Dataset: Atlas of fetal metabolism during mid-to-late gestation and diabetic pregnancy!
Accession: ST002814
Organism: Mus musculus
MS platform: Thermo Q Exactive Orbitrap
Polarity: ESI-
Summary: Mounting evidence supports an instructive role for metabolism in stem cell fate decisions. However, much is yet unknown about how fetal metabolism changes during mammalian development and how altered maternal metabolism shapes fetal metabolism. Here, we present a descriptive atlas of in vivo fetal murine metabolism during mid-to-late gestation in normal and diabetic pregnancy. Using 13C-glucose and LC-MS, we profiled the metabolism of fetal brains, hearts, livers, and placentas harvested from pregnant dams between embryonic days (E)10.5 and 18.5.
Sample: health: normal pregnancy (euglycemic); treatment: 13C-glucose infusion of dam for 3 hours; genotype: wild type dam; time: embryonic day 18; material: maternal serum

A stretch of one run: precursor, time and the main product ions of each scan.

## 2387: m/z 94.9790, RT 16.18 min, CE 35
strong (>30%): 76.968 94.979

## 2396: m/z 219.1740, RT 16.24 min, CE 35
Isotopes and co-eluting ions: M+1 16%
strong (>30%): 219.174
weak (<5%): 219.095 219.139 219.218 219.265

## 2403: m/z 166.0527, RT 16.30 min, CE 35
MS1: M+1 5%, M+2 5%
strong (>30%): 122.966 140.976 166.053
medium (5-30%): 56.994 60.992 68.994 79.956
weak (<5%): 80.964 96.987 114.963

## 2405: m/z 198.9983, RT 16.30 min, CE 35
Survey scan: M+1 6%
strong (>30%): 128.995
medium (5-30%): 58.992 68.994 146.986

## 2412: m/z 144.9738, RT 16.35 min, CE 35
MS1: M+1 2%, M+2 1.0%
strong (>30%): 56.994
medium (5-30%): 60.992 100.984
weak (<5%): 99.041

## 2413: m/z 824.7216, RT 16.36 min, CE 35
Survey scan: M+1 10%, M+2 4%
strong (>30%): 506.828 612.794
medium (5-30%): 106.907 188.938 206.949 234.858 355.835 400.866 459.059 718.758

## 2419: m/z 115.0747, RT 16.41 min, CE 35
strong (>30%): 71.012 115.075
medium (5-30%): 59.984 68.994 71.048 98.023

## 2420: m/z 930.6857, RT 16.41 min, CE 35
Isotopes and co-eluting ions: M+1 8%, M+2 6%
strong (>30%): 612.792 718.755
medium (5-30%): 188.181 459.245 863.246 883.796 920.206

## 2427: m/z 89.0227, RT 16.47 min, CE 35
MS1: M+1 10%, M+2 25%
strong (>30%): 89.023
weak (<5%): 58.082 59.012 71.012 73.010

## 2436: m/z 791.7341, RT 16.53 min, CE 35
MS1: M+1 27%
strong (>30%): 84.906 86.078 331.026 447.752 770.715

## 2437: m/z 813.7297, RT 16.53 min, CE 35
strong (>30%): 57.968 132.115 273.724 411.901

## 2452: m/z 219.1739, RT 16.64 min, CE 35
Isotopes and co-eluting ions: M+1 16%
strong (>30%): 219.174
weak (<5%): 219.096 219.139 219.219 219.264

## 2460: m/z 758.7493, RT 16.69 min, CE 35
strong (>30%): 56.994 60.991 100.984 185.126 188.937 400.868 430.472 506.828 574.169 612.792

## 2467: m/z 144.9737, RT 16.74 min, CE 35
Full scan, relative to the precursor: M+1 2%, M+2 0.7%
strong (>30%): 56.994
medium (5-30%): 60.992 100.984

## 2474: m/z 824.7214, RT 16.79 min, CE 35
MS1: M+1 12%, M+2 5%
strong (>30%): 506.830 612.793 718.759
medium (5-30%): 105.972 400.867 759.104
weak (<5%): 95.858

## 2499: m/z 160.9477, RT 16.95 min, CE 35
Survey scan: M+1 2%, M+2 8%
strong (>30%): 60.992 72.968
medium (5-30%): 116.958

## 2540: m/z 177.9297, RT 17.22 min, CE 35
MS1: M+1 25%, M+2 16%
strong (>30%): 64.373 78.279 91.245 120.971 122.965 139.456 144.291

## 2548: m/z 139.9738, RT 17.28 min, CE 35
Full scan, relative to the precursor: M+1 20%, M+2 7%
strong (>30%): 60.992 95.984
medium (5-30%): 56.994 122.966
weak (<5%): 52.932 72.968 128.057

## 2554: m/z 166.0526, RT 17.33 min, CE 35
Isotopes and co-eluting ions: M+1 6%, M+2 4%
strong (>30%): 68.994 79.956 166.053
medium (5-30%): 60.992 122.966 140.977
weak (<5%): 80.963 122.031 139.975

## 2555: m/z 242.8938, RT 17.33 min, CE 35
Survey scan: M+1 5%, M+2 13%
strong (>30%): 60.992 154.914
medium (5-30%): 100.085 172.925 198.904 218.131

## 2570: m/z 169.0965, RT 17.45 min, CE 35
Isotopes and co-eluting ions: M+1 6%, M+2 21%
strong (>30%): 169.097
medium (5-30%): 88.111 125.096 127.960 142.122

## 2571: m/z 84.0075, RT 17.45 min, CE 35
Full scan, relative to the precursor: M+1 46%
strong (>30%): 50.873 51.098 53.405 54.489 60.992

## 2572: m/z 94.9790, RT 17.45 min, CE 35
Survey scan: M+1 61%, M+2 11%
strong (>30%): 76.968 94.979

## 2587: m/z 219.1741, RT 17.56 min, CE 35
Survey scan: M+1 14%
strong (>30%): 219.174
weak (<5%): 60.991

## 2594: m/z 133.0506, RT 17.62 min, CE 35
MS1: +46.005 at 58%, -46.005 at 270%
strong (>30%): 91.242 133.050

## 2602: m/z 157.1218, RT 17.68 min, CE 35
strong (>30%): 157.122
medium (5-30%): 113.059
weak (<5%): 56.994 70.079 84.049

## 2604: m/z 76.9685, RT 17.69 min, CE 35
strong (>30%): 76.968
weak (<5%): 55.985 59.699 59.984

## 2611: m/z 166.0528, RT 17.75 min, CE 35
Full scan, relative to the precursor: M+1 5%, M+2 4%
strong (>30%): 79.956 166.053
medium (5-30%): 68.994 122.966 140.976
weak (<5%): 56.994 60.992 80.964 122.031

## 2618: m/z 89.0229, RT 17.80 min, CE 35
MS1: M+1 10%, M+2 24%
strong (>30%): 89.023
weak (<5%): 55.852 71.012 73.010

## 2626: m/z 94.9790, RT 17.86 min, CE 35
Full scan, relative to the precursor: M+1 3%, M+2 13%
strong (>30%): 76.968 94.979
